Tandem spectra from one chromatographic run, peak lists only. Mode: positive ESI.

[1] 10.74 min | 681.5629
365.1361/100
681.5604/56
337.1033/44
366.1349/25
663.4523/12
338.1061/11
678.4158/7
679.4412/4
551.3303/4
367.1426/4
664.4546/3
117.0904/3
607.3884/3
229.1493/3
369.2085/3
243.0858/3
495.2761/2
496.2743/2
679.5542/2
336.7218/2
233.1758/2
370.7510/2

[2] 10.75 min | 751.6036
751.6101/100
749.5112/17
749.8388/9
725.4876/9
706.1504/8
748.4881/6
749.1660/6
748.8367/6
748.5234/4
337.1038/4
726.1559/4
706.4761/4
707.1553/4
244.1615/4
725.8317/4
748.9951/3
748.6406/3
725.1515/3
749.5882/3
748.1853/3
749.6312/3
445.3023/2

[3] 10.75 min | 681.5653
365.1373/100
681.5644/74
337.1052/58
366.1367/27
678.4127/9
338.1109/8
679.4733/7
663.4525/5
679.5699/5
495.2640/5
87.0410/5
337.0357/4
664.4571/4
679.4146/4
496.2645/4
439.2103/4
679.5449/4
307.6772/4
367.1495/3
81.0319/3
678.5253/2
286.8578/2

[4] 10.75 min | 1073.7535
1073.7388/100
87.0408/42
1053.2316/39
1053.6919/35
1052.7378/34
853.6008/34
1069.7236/33
1070.7732/30
996.1998/30
1053.7350/30
1048.2345/27
1068.9084/26
389.2462/24
1048.7360/23
1071.2513/22
506.3275/21
1071.7743/21
1046.2488/20
117.0929/19
300.2175/19
101.0987/19
679.4628/19

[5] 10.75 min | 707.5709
365.1349/100
707.5759/52
117.0902/48
704.5010/32
438.2886/29
679.4578/25
705.4958/25
704.8333/22
366.1376/21
621.4189/20
305.8726/19
525.3541/18
389.2544/18
447.2965/18
505.3409/17
175.1292/17
325.2113/16
467.3108/16
563.3775/15
99.0800/15
215.1493/15
286.8604/15

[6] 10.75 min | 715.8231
715.8165/100
117.0904/20
157.1212/16
713.9676/16
200.1144/16
712.4611/14
713.5585/14
87.0443/13
447.3114/12
713.8256/12
505.3330/11
267.1783/11
451.7857/11
320.2998/10
429.2911/10
409.2600/10
553.3540/9
255.0226/9
712.1334/9
283.2681/8
389.2609/8
438.7856/8

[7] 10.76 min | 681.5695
365.1356/100
681.5651/71
337.1034/43
366.1348/23
338.1063/8
679.4639/7
678.4091/6
495.2729/4
664.4568/3
679.4035/3
663.4541/3
440.2023/3
607.3935/3
632.4000/3
286.8608/2
406.1677/2
365.7617/2
551.3246/2
679.5598/2
496.3169/2
438.2813/2
367.1403/2

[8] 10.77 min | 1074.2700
1053.2059/100
87.0426/79
1053.7174/71
1052.7136/61
200.1177/50
505.3354/50
341.1944/49
737.4976/45
1071.2971/44
1027.7177/38
867.6784/37
88.0473/36
1072.2921/35
967.6454/34
1070.7820/34
561.3663/33
965.6785/33
1009.7292/33
277.1547/32
476.3238/32
660.4813/32
1069.9646/32

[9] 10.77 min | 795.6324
795.6354/100
793.4922/32
310.2816/7
747.4866/6
554.3743/4
792.5389/4
286.8637/4
726.1779/4
485.2935/3
309.2720/3
792.0227/3
793.6909/3
706.8191/3
716.1611/3
725.5574/3
87.0300/3
440.3116/3
464.5042/3
267.1656/3
728.0218/3
791.5201/2
642.4359/2

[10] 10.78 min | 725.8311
725.8323/100
685.4361/20
723.8414/15
723.5042/13
686.4363/12
724.1788/9
723.1674/9
87.0427/8
706.4875/8
706.8227/7
706.1500/6
117.0910/4
233.1764/4
679.4564/3
175.1301/3
273.1817/3
722.5179/3
267.1787/3
438.2871/3
621.4157/3
229.1439/3
81.0296/3

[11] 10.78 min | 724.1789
685.4395/100
724.1761/58
283.2643/51
87.0422/45
686.4379/43
706.4872/24
186.1231/21
200.1196/21
706.1490/19
706.8252/19
175.1336/19
721.5108/18
157.1197/17
244.1645/17
99.0799/17
496.8372/16
621.4241/16
305.8707/16
284.2687/16
685.3637/15
679.4701/15
721.6500/15

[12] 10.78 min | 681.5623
365.1352/100
681.5648/89
337.1025/46
366.1394/21
338.1105/9
679.4606/8
663.4547/7
678.4197/6
664.4701/5
679.5621/4
495.2671/3
551.3231/3
679.4014/3
497.3389/2
551.3472/2
492.3632/2
366.0882/2
678.4830/2
203.1306/2
244.1459/2
336.2305/2
367.1411/2

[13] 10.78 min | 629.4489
629.4449/100
233.0746/83
397.3844/10
93.0776/9
105.0625/8
282.2762/8
596.8292/8
273.1721/8
575.3584/7
627.4399/7
548.4715/7
201.1761/6
502.3099/6
81.0652/5
267.1335/5
186.1214/5
269.2248/5
338.1183/5
626.4460/5
157.1154/5
351.2570/5
561.5270/5

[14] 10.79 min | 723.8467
685.4397/100
686.4357/46
283.2628/45
117.0895/38
467.3158/27
679.4577/27
505.3377/26
233.1729/25
229.1463/21
244.1643/21
305.8719/20
175.1310/19
287.1896/19
409.2720/19
157.1200/19
706.4962/19
325.2191/18
438.2883/18
721.5148/18
496.3305/18
81.0299/18
302.2079/17

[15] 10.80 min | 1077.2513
1077.2471/100
1075.7269/76
1074.2546/16
1073.7620/9
1074.7690/9
1075.2726/8
87.0428/5
1073.2511/5
679.4571/4
1053.2288/4
1047.7266/3
175.1301/3
1048.7424/3
1048.2201/3
389.2435/2
507.3387/2
186.1234/2
1073.6641/2
447.3200/2
997.6708/2
795.5673/2
1023.6874/2

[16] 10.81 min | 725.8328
725.8314/100
685.4352/9
723.8436/8
724.1802/8
723.5063/7
723.1638/5
686.4429/5
117.0905/4
175.1321/3
87.0425/3
706.1483/3
447.2945/2
305.8730/2
706.4857/2
679.4583/2
273.1869/2
525.8510/2
325.2209/2
621.4204/2
157.1227/2
363.9158/2
267.1782/2

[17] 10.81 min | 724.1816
685.4335/100
724.1770/40
87.0426/35
467.3092/29
686.4348/27
117.0909/26
157.1207/25
267.1743/24
283.2613/23
325.2180/22
233.1728/21
389.2492/18
305.8676/17
409.2652/16
721.5140/16
621.4149/16
680.4645/16
273.1904/15
679.4583/15
115.0757/15
247.8350/14
175.1335/14

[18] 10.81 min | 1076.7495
1076.7446/100
1074.7770/17
1074.2611/10
1073.2449/9
1073.7468/8
911.6246/3
145.0825/3
621.4207/3
1048.2206/3
1072.7941/2
1053.2240/2
970.6703/2
200.1236/2
969.6510/2
1075.1614/2
87.0418/2
563.3936/2
1029.3553/2
1048.1216/2
737.5262/2
853.5839/2
157.1230/2

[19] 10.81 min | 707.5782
707.5759/100
365.1352/68
366.1379/28
705.8027/20
705.4856/17
704.5043/13
496.3344/13
704.8303/12
467.3033/12
175.1315/12
380.2413/11
233.1703/10
186.1235/8
705.4286/8
99.0800/8
706.0248/8
331.2215/7
438.2810/7
409.7738/7
699.1551/6
554.3633/6
267.1765/6

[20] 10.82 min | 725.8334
725.8317/100
723.8452/8
724.1797/8
685.4340/7
273.1874/4
99.0794/4
723.4979/4
117.0897/3
706.4832/3
686.4410/3
87.0439/3
325.2198/2
175.1327/2
81.0289/2
496.8279/2
305.8748/2
438.2911/2
467.8122/2
621.4135/2
233.1726/2
409.2692/2
467.3143/2

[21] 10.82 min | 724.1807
685.4360/100
724.1784/91
117.0896/47
679.4640/46
87.0434/37
438.2929/37
175.1307/33
81.0302/33
554.8763/32
244.1651/31
283.2636/31
686.4402/29
563.3799/29
389.2516/28
505.3304/28
467.3117/28
115.0749/27
186.1214/27
344.9007/27
496.3305/26
325.2222/25
305.8706/25

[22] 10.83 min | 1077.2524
1077.2529/100
1075.7256/34
1074.7795/14
1074.2678/10
1073.2246/6
1075.2667/5
1073.7760/3
737.5023/3
157.1201/3
87.0431/3
911.6212/2
795.5451/2
969.6749/2
1074.6888/2
117.0911/2
505.3335/1
341.1938/1
1047.7039/1
1073.2914/1
177.1197/1
203.1253/1
447.2856/1

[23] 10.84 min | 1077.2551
1077.2556/100
1075.7325/24
1074.7831/17
1075.2805/12
1074.2662/11
1073.7491/5
1073.2638/3
737.5054/3
911.6337/2
853.5933/2
1048.2251/2
795.5280/2
679.4542/2
505.3405/2
1053.7329/1
563.3740/1
835.5607/1
1053.2455/1
561.3588/1
1075.3793/1
233.1791/1
1075.1106/1

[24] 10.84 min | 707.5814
707.5811/100
365.1362/94
705.4649/19
366.1380/18
705.8093/16
704.8339/11
409.2688/9
389.2488/8
705.5930/8
233.1759/8
447.2849/7
704.4745/7
117.0899/6
383.2592/6
365.0945/6
99.0812/5
670.9660/5
363.9128/5
705.1907/5
267.1778/5
108.0834/5
705.7560/5

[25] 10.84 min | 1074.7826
1074.7777/100
1073.2366/62
737.5020/32
117.0891/28
853.6001/27
87.0429/20
854.5924/18
175.1281/17
679.4541/15
621.4273/15
911.6140/15
795.5481/13
912.6238/13
1028.7102/13
563.3849/12
200.1316/12
739.5155/12
844.6306/12
157.1022/12
505.3356/12
1070.7789/12
561.3568/11

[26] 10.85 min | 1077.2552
1077.2501/100
1075.7325/18
1074.7825/10
1075.2855/10
1074.2681/9
1073.7500/3
911.6348/2
389.2536/2
795.5441/2
1053.2268/2
1075.0404/2
679.4673/2
1075.5522/1
1074.1941/1
157.1215/1
447.2911/1
563.3845/1
1075.1913/1
117.0908/1
1047.7357/1
1073.6840/1
371.2449/1

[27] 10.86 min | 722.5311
685.4389/100
496.3374/91
467.3091/89
117.0898/69
438.2907/65
157.1217/60
621.4199/59
554.3772/56
505.3318/52
389.2526/46
525.3502/46
409.2682/46
247.8279/44
447.2927/44
87.0440/43
679.4612/43
286.8568/42
101.0947/41
380.2480/41
283.2650/41
233.1705/40
496.8364/40

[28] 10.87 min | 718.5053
283.2619/100
117.0895/95
467.3093/84
233.1756/72
175.1287/67
505.3360/63
679.4555/57
563.3752/55
447.2905/53
389.2497/49
99.0786/44
409.2662/43
716.1620/43
157.1216/41
186.1218/41
81.0292/40
525.3486/40
87.0438/40
612.9130/38
621.4208/37
409.7729/36
715.4933/34

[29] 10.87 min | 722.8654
685.4379/100
267.1779/80
525.3495/77
447.2939/75
99.0788/69
233.1762/67
467.3085/63
117.0903/60
563.3784/60
438.2881/59
87.0421/57
175.1304/57
679.4613/56
389.2511/54
505.3300/54
325.2195/50
363.9121/50
720.6290/46
409.2647/46
496.3263/44
621.4249/42
273.1820/40

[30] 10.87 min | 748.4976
725.8276/100
725.4989/58
726.1642/49
726.5015/24
726.8233/20
309.2781/20
677.5972/19
745.5148/15
745.8434/14
746.6550/14
748.4865/12
744.8552/11
744.8151/11
615.5769/10
746.6140/10
725.1544/9
745.1827/8
745.1599/8
746.5672/7
744.4926/7
101.0687/7
545.3809/7

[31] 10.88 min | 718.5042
283.2634/100
496.3302/94
99.0782/89
117.0906/85
273.1860/82
438.2910/79
467.3098/78
186.1239/76
175.1312/76
286.8584/70
505.3365/68
409.2653/68
447.2930/61
438.7883/60
247.8311/58
267.1768/57
389.2548/50
525.3506/49
621.4239/46
563.3754/44
679.4583/43
87.0427/42

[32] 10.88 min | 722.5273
679.4604/100
117.0898/80
467.3067/80
685.4318/71
621.4156/71
505.3374/68
563.3777/66
438.2839/66
233.1739/65
525.3513/62
447.2926/61
496.8264/59
438.7906/56
389.2541/52
363.9124/49
496.3298/47
99.0793/47
719.4930/46
305.8722/45
186.1221/45
157.1213/45
286.8612/43

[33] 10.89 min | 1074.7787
1074.7749/100
737.4961/22
853.5790/19
505.3297/17
911.6274/16
87.0415/14
795.5442/13
1073.2354/12
1072.3011/12
621.4236/11
1027.7067/10
563.3792/10
233.1738/10
970.6728/9
680.4569/9
679.4589/9
1026.6613/8
679.4327/8
117.0918/8
854.5997/8
796.5386/7
1071.7911/7

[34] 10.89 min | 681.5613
365.1356/100
681.5638/92
337.1023/44
366.1380/27
338.1066/10
663.4561/6
678.4062/5
367.1465/4
607.3926/4
495.2711/3
366.0975/3
679.4265/3
663.4120/3
551.3295/3
677.4106/3
283.2641/2
339.1112/2
664.4559/2
302.2166/2
365.0596/2
366.0111/2
439.2068/2

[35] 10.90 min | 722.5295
438.2872/100
496.3318/83
117.0901/80
175.1308/80
563.3815/66
447.2891/65
679.4628/62
505.3389/62
186.1254/59
467.3097/57
525.3547/56
267.1769/55
389.2528/54
409.2640/52
99.0789/51
496.8344/48
81.0303/48
621.4182/48
554.8737/46
685.4347/46
583.3908/46
380.2492/45

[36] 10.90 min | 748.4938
725.8342/100
725.4944/72
726.1644/71
726.4987/37
744.8403/33
745.1707/29
745.4954/23
309.2784/22
748.4875/22
726.8329/19
676.5799/15
615.5793/14
745.8511/10
746.6487/9
746.5420/9
744.5011/8
745.4135/7
745.6173/7
745.5681/7
746.1852/7
746.5840/7
603.4054/6

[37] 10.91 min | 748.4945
725.8344/100
725.5001/90
726.1688/51
744.8348/38
726.5027/28
745.1671/22
744.5021/21
745.5095/13
309.2737/11
748.5045/10
746.1776/9
615.5817/8
337.1005/8
726.8290/7
727.1650/5
744.7757/5
746.8677/5
117.0939/5
746.6381/5
745.6791/4
744.9368/4
726.0917/4

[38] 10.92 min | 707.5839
365.1360/100
707.5764/100
705.4623/19
366.1407/16
705.7895/13
195.1483/11
367.1447/9
704.4703/7
438.2905/6
337.1147/5
137.1084/5
661.4542/4
117.0862/4
380.2390/4
186.1221/4
704.8506/4
423.2614/3
87.0412/3
524.3577/3
447.2890/3
699.5135/3
505.3366/3

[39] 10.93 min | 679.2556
365.1342/100
337.1050/47
677.4114/21
366.1383/21
338.1104/12
675.9568/5
663.4536/5
676.4563/5
283.2594/4
293.1952/4
339.1084/3
573.3670/3
495.2664/3
551.3290/3
337.0405/3
609.5004/3
267.1783/2
367.1447/2
677.5874/2
101.0954/2
632.4069/2
607.3980/2

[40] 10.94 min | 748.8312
725.4972/100
725.8344/96
726.1686/87
744.8414/30
726.5012/27
309.2840/21
726.8300/18
745.5142/17
745.1821/16
745.1666/13
727.1564/9
746.6376/8
365.1396/8
730.1657/7
725.6278/6
745.5786/6
615.5927/6
745.8315/6
609.4807/6
727.5046/4
748.8415/4
512.7546/4

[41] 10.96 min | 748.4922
725.4976/100
725.8312/96
726.1660/71
744.8430/55
745.1729/31
726.4993/28
744.4912/19
726.8377/17
746.1767/14
745.4615/13
745.5085/12
309.2791/10
745.8430/7
703.5248/6
337.1047/6
744.5358/5
365.1374/5
727.1660/5
329.2429/5
708.1906/5
745.4116/4
744.1678/4

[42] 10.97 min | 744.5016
744.5015/100
725.4960/88
725.8321/75
726.1650/65
726.5013/20
742.8364/19
742.5135/18
726.8484/11
741.5655/10
726.0828/9
200.1209/9
87.0422/8
81.0275/8
740.8643/7
703.5257/7
337.1087/7
741.5048/6
273.1854/6
226.9458/6
164.9217/6
677.4465/5
315.2106/5

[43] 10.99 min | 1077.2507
1077.2533/100
1074.7745/11
1074.2766/7
1075.2701/5
795.5471/2
853.5925/2
737.4970/2
87.0431/2
679.4559/2
969.6797/2
563.3729/2
1075.2065/1
911.6283/1
447.2887/1
157.1249/1
621.4074/1
738.4977/1
233.1779/1
970.6868/1
1027.7010/1
854.5868/1
1073.2947/1

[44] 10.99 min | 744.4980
744.5026/100
725.4935/58
725.8342/49
726.1710/42
742.8447/25
726.5073/20
742.5091/14
117.0884/9
726.8316/9
87.0423/6
741.4771/5
741.5165/4
309.2802/4
327.2379/4
742.7086/4
737.5030/4
724.8113/4
725.3828/4
741.6580/4
707.4506/4
741.5677/4
291.2230/3

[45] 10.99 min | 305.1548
305.1541/100
212.2420/7
113.8567/6
126.0610/5
257.0039/4
135.9442/4
80.9455/4
113.0589/4
187.1046/4
213.2382/4
272.3171/3
166.0794/3
303.1311/3

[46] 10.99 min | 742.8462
725.4997/100
742.8475/85
725.8316/47
740.6267/33
739.5903/28
287.1852/28
741.1990/28
200.1192/27
739.0123/23
87.0403/22
354.2334/18
445.2799/18
229.1382/17
337.2093/17
226.9438/16
164.9157/16
725.4290/16
563.3735/15
619.4490/15
739.7935/15
465.2160/15
740.1721/15

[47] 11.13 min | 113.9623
113.9624/100
90.9463/60
108.9571/14
100.9421/7
99.0051/4
91.9476/2
92.9480/1
100.0099/1
108.0098/1
101.9916/1

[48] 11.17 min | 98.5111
87.0030/100
96.0086/73
90.9454/15
97.0079/11
86.0093/7
88.9526/6
88.0047/6
74.9494/5
77.9966/5
82.9945/5
95.0128/5
80.9733/4
96.9867/3

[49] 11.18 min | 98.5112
87.0030/100
96.0076/66
88.0033/9
97.0069/9
90.9462/9
86.0068/8
77.9944/4
82.9933/3

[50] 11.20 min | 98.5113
87.0022/100
96.0079/94
88.0042/24
90.9449/12
77.9971/10
97.0078/9
86.0058/6

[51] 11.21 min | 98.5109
87.0027/100
96.0081/51
97.0092/11
80.9744/5
75.9936/5
89.9639/4
90.9429/4
77.9965/3
96.1143/3
74.9384/3
86.9530/3
86.9041/3
88.1171/2

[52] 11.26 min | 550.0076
526.9941/100
527.4958/29
115.9582/20
133.9684/19
337.1017/15
538.5052/13
527.9953/11
105.0325/10
247.9312/8
470.9789/8
526.0049/8
317.9335/8
496.4793/7
489.2411/6
447.9132/6
256.9629/6
227.9252/6
473.0790/6
524.9444/6
499.7512/6
234.9636/5
245.9390/5

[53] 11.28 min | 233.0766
233.0785/100
211.9411/40
105.0342/22
193.9264/17
188.9218/11
178.9972/10
170.9108/9
208.8983/9
208.9357/8
197.0197/7
218.0640/7
210.9296/6
200.0657/6
219.9622/6
203.0907/6
202.9311/5
209.0316/5
218.9122/5
163.0753/5
150.9771/4
169.9490/4
201.9252/4

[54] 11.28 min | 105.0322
105.0337/100
77.0396/20
95.0462/10
89.9577/7

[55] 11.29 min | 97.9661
96.0081/100
87.0034/78
86.0045/11
97.9628/9
74.9518/7
90.9348/6

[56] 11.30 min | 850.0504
807.9942/100
850.0497/29
809.0073/25
812.9404/10
543.9729/10
203.9276/9
693.9811/9
655.9885/9
750.8937/8
236.9532/8
804.2652/8
690.7256/8
635.9637/7
544.9761/7
675.9877/7
245.9379/7
175.9880/7
105.0343/6
239.1225/6
442.0180/6
773.1724/6
783.2103/6

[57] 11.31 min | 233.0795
233.0775/100
211.9396/55
188.9217/30
105.0332/27
193.9290/21
229.9326/15
218.0774/13
215.0231/12
170.9109/9
197.0157/9
198.0195/8
209.0657/8
209.1423/8
209.9481/7
154.8473/7
180.9091/7
224.8351/7
193.2359/6
179.9749/6
115.9596/6
210.9248/6
206.9368/6

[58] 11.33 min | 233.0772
233.0760/100
210.9337/19
188.9238/18
211.9437/11
209.9489/10
105.0290/9
193.9268/8
170.9122/7
221.9514/7
180.9061/6
208.9358/6
215.0274/5
209.0647/5
218.1035/5
168.9156/5
197.0093/5
77.0397/5
172.9133/4
178.9178/4
209.1342/4
215.9154/4
217.1055/4

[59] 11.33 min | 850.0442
808.0004/100
850.0432/33
808.9940/19
675.9698/11
810.0211/11
149.0593/11
299.9299/10
244.9291/9
807.8962/8
471.9595/7
583.9948/7
247.9287/6
456.8019/6
565.0056/6
609.9493/5
674.1971/5
808.9060/5
675.0740/5
792.5682/5
807.8134/5
87.0396/5
836.1205/5

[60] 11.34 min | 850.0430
807.9988/100
850.0474/24
675.9796/14
809.0077/13
411.9482/10
583.9717/6
773.9190/5
807.8962/5
452.9286/4
768.7870/4
185.9510/4
606.1442/4
192.9542/4
693.9344/4
340.9270/4
361.9875/4
544.9670/4
105.0306/4
601.1600/4
813.4465/4
318.9457/4
692.5898/4

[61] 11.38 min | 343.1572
163.0742/100
105.0338/20
164.0769/12
295.8928/3
283.0207/3
95.0498/3
341.1787/3
327.3600/3
271.3377/3
299.8899/3
330.8654/2
252.9922/2
307.3658/2
282.8990/2
247.8616/2
317.8755/2
321.0352/2
227.8639/2
165.0813/2
284.8811/2
247.8840/2
250.9244/1

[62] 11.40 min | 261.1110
261.1075/100
198.9137/9
239.9252/9
207.1416/8
97.0998/8
134.8820/8
248.8938/6
235.0853/6
136.1218/6
136.9680/6
258.8091/6
181.9177/5
250.0893/5
143.9704/5
173.9929/5
154.9379/5
238.9302/5

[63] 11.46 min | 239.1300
163.0750/100
105.0332/32
193.9291/17
188.9243/16
106.0375/13
211.9375/13
164.0780/9
178.9507/8
160.9364/7
234.9308/7
145.0095/7
196.9453/7
146.9556/6
192.9186/5
178.9150/5
190.9258/5
203.9155/5
206.9367/5
95.0520/5
171.9238/5
232.9390/5
150.9861/4

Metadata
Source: Homo sapiens
Mass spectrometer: maXis
Sample: material: feces
Data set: Danone fermentation study
